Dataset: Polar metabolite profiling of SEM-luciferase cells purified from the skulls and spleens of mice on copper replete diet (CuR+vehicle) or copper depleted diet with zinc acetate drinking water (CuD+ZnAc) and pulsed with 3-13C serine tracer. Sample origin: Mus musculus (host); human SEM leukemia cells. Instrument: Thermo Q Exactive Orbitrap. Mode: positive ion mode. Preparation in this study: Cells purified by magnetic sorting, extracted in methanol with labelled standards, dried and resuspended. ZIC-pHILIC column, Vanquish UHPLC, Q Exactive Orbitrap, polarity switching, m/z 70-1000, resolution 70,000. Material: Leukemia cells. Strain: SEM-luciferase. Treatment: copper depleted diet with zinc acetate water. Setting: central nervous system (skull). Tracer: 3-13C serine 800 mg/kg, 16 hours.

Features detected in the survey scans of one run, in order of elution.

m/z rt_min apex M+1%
299.150 2.48 3.2e5 -
312.177 2.48 3.2e5 -
429.264 2.48 2.9e5 -
752.485 2.48 2.7e5 -
621.406 2.48 2.7e5 -
315.110 2.48 2.7e5 -
775.609 2.48 2.7e5 -
163.147 2.48 2.6e5 -
649.227 2.48 2.5e5 -
297.123 2.48 2.4e5 -
771.538 2.48 2.4e5 -
158.117 2.48 2.3e5 -
675.510 2.48 2.2e5 -
290.242 2.48 2.2e5 -
482.295 2.48 2.1e5 -
150.026 2.48 2.1e5 -
443.279 2.49 3.4e5 -
771.576 2.49 3.3e5 -
121.101 2.49 1.8e5 -
124.075 2.51 3.5e5 -
104.070 2.51 3.2e5 -
266.068 2.51 2.9e5 -
413.371 2.51 2.7e5 -
153.090 2.51 2.6e5 -
442.338 2.51 2.1e5 -
287.242 2.51 1.9e5 -
170.117 2.53 8.8e5 -
237.101 2.53 6.0e5 -
475.045 2.53 5.8e5 -
233.181 2.53 3.3e5 -
269.956 2.53 2.9e5 -
272.214 2.53 2.5e5 -
218.208 2.55 4.7e5 -
196.153 2.55 4.1e5 -
188.127 2.55 3.8e5 -
577.379 2.55 2.2e5 -
122.071 2.57 1.1e6 -
258.162 2.57 4.9e5 -
164.066 2.57 4.4e5 -
126.066 2.57 3.2e5 -
